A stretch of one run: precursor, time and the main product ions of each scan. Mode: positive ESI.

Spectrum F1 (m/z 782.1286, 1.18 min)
144.0808=999 622.0288=225 161.1078=176 145.0839=129 623.0342=40 162.1105=25 143.0732=14

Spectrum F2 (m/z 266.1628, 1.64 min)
123.0433=999 222.1128=306 112.1114=195 165.0526=78 129.1360=68 137.0604=59 124.0456=55 84.0812=46 91.0559=25 136.0694=24

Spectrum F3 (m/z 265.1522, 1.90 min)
177.0547=999 145.0281=935 117.0333=309 149.0592=263 178.0578=71 146.0319=68 89.0397=59 134.0356=41 123.0440=27 118.0363=23

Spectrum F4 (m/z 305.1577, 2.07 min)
305.1569=999 141.0549=109 145.0288=46 177.0541=41 147.0453=33

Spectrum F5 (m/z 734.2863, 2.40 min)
381.1155=999 179.0698=248 137.0595=225 197.0813=197 376.1610=106 397.0804=96 145.0491=64 378.1080=62 382.1204=62 180.0799=49

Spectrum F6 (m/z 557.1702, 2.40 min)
397.0802=999 208.0507=266 415.0893=230 398.0822=196 271.0474=122 378.1105=84 297.0822=57 127.0369=54 217.0554=50 416.0944=48

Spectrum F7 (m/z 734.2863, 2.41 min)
381.1160=999 179.0706=260 137.0598=254 197.0806=201 397.0805=87 376.1616=78 378.1085=71 145.0503=71 382.1191=57 180.0834=47

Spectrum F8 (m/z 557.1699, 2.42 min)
397.0817=999 415.0912=400 208.0508=289 398.0841=242 378.1059=172 271.0506=131 137.0598=110 199.0451=66 145.0500=65 399.0853=63

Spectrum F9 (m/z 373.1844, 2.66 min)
373.1831=999 105.0330=110 203.0525=90 129.0506=65 70.0650=55 129.1394=51

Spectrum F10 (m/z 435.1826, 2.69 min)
435.1833=999 132.0627=64 114.0538=63

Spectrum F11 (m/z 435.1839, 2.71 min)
435.1832=999 114.0532=37 132.0677=37 275.1419=27

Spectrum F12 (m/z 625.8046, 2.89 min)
623.0317=999 622.0294=617 624.0323=176 541.0106=107 540.0054=99 379.1005=56 558.0153=50 477.9915=49 559.0214=45 455.9889=44

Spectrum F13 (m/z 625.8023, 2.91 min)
623.0317=999 622.0289=500 624.0347=170 540.0072=86 541.0097=80 477.9904=51 393.9743=41 558.0158=35 476.9955=30 478.9927=29

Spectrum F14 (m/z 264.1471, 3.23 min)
233.0592=999 205.0648=965 250.0620=949 222.0673=867 201.0550=824 237.0898=755 234.0650=532 186.0320=519 221.0592=475 98.0597=461

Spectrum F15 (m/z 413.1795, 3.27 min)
413.1785=999 127.0402=129 231.0493=102 145.0502=82 85.0293=62 411.1617=54 159.0305=51 411.1968=48 129.1023=46 146.0596=45

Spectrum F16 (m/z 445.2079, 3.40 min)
152.0566=999 163.0391=220 177.0550=140 442.2049=70 135.0306=54 262.1429=50 153.0592=49 145.0294=47 153.0410=43 187.0832=37

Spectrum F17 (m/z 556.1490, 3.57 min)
511.1786=999 153.0175=428 469.1689=256 512.1798=150 146.0271=108 307.1151=104 513.1837=101 470.1709=67 248.0585=57 266.0691=48

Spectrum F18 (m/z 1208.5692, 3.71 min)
1208.5667=999 1046.5161=598 303.0498=316 1047.5165=286 1028.4989=202 1048.5193=150 136.0764=96 1029.5168=79 304.0526=77 272.1848=64

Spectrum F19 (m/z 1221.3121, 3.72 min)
303.0497=999 465.1024=175 304.0529=164 466.1052=45 611.1613=29 305.0544=27 147.0648=21 129.0541=20

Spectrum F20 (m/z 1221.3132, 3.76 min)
621.1774=999 303.0493=276 622.1840=275 1210.5802=83 304.0511=82 563.1749=75 623.1820=74 603.1664=65 461.1417=46 431.1362=42

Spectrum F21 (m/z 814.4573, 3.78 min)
574.3733=999 605.3678=898 435.2740=635 255.2103=501 575.3767=395 606.3714=383 135.0801=376 634.3942=260 436.2773=183 557.3462=180

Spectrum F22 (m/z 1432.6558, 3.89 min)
1432.6548=999 1372.6307=90 1373.6395=62 1430.6450=45 1030.5221=28 1374.6495=26 1090.5378=25 163.0603=19 679.2982=17 1031.5258=17

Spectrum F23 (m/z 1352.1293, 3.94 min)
1268.5875=999 1269.5909=649 1270.5995=641 1271.6047=316 1208.5663=173 1272.6089=120 443.3147=104 1209.5684=94 1210.5780=90 163.0601=59

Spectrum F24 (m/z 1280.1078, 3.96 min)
1270.6019=999 1271.6055=662 1272.6080=276 1210.5814=208 1211.5852=134 1273.6108=90 1212.5862=50 1090.5386=40 1030.5193=36 1048.5281=26

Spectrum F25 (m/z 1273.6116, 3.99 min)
1270.6027=999 1271.6058=773 1210.5815=313 1211.5846=197 1273.6112=84 1212.5873=77 1030.5181=60 1090.5388=58 1048.5288=45 1091.5410=33

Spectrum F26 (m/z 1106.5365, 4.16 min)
1106.5354=999 1046.5146=462 1047.5175=283 1048.5277=167 1088.5306=79 1049.5260=69 145.0480=64 163.0581=54 1089.5273=47 428.3160=43

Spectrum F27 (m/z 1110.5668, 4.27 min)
1092.5569=999 1032.5359=729 1093.5601=616 1033.5380=402 636.4097=245 1094.5625=227 576.3892=140 1034.5415=135 637.4123=95 1095.5671=53

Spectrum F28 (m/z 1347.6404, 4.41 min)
415.3204=999 416.3241=304 577.3732=166 417.3324=97 295.1017=67 578.3770=61 325.1127=37 163.0600=37 401.3405=35 579.3855=29

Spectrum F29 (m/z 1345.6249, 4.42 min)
415.3203=999 416.3238=270 577.3728=147 417.3324=108 295.1024=69 163.0598=51 578.3762=49 325.1118=42 401.3408=41 579.3861=35

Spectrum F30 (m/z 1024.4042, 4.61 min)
136.0751=999 240.0982=721 129.0649=450 120.0807=324 212.1027=314 175.1070=271 163.0383=261 279.0966=251 403.1638=200 233.1307=168

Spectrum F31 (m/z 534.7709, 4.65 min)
534.7707=999 428.3560=136 525.7642=127 457.2025=105 145.0514=101 255.2092=89 273.2216=88 456.2032=71 127.0378=70 526.7637=66

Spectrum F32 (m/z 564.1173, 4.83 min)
273.0742=999 347.0427=396 365.0530=388 153.0172=350 274.0779=253 329.0344=223 295.0573=161 147.0424=159 311.0209=88 348.0464=82

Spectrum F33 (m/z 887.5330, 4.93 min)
887.5334=999 243.1366=72 845.4135=64 532.3246=44 237.1347=43 515.2877=41 846.4199=40 439.3200=36 225.1234=35 133.0883=35

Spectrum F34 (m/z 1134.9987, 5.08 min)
116.0706=999 1120.2401=675 1120.4858=674 136.0751=598 1120.7462=513 229.1546=491 1119.9915=472 143.1167=415 1112.9921=396 86.0971=352

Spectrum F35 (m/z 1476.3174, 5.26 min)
1476.3186=999 116.0696=180 1437.9651=134 1437.6350=106 229.1545=100 143.1169=97 1438.2966=87 187.1444=79 1438.6348=79 1470.6460=77

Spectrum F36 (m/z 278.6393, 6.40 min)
184.0730=999 124.9993=679 216.9801=261 104.1060=223 172.9514=178 162.9466=170 240.0994=165 154.9408=155 180.9600=140 86.0970=134

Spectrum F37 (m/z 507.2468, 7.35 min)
507.2460=999 170.9792=376 461.2068=148 124.9361=108 227.0041=78 325.2105=51 505.3226=42 142.9474=40 479.2168=31 462.2127=26

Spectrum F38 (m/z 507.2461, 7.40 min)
507.2465=999 170.9794=386 461.2042=125 124.9374=109 227.0022=103 505.3109=100 325.2143=55 462.2087=48 245.0132=35 479.2148=30

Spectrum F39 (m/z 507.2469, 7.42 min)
507.2466=999 170.9795=528 505.3137=256 461.2035=174 124.9362=105 227.0051=101 325.2119=86 479.2153=38

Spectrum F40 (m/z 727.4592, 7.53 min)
727.4608=999 507.2524=23

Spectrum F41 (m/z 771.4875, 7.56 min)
771.4876=999

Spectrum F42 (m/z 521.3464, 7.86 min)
519.2634=999 521.3448=879 171.0619=30 433.1505=29

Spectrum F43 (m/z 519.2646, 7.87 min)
519.2647=999 433.1556=25 434.1658=10 184.0764=9 449.1882=9

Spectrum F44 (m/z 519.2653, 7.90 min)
519.2643=999 433.1545=44 434.1610=23 184.0717=17 449.1831=16

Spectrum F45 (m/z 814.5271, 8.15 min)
184.0726=999 519.2636=258 185.0817=50

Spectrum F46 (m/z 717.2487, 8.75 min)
659.2879=999 660.2907=347 717.2503=291 573.4893=194 661.2991=139 574.4951=89 80.9482=62 82.9458=50

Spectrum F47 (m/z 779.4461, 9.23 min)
184.0727=999 779.4487=673 653.4429=643 654.4446=256 655.4489=75 277.1799=67 185.0731=65 671.4355=53 148.9965=52 335.1795=49

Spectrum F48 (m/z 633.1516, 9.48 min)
633.1494=999 357.0662=50 285.0092=23 287.0117=23 301.0626=22 223.0646=17

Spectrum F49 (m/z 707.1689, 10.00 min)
707.1696=999 357.0669=32

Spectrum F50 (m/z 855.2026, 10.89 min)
855.2060=999 853.5671=65

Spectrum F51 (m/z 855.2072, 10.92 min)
855.2060=999 853.5798=55 356.0693=49 223.0659=44 355.0703=34

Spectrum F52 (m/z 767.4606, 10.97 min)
767.4595=999 325.2094=100 467.2519=77 487.2247=76 489.2346=69 323.1912=55 206.8946=54 465.2433=41 170.9798=38 196.8625=38

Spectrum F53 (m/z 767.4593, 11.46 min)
767.4578=999 467.2558=99 325.2085=90 226.9486=82 487.2190=82 323.1946=67 465.2307=60 764.1694=55 216.9207=54 317.8771=52

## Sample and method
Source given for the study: food metagenome
Acquired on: maXis
Material: food and beverage
Extract: ethanol
Method: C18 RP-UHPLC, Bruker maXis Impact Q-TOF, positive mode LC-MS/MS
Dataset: Global Foodomics dataset 3500
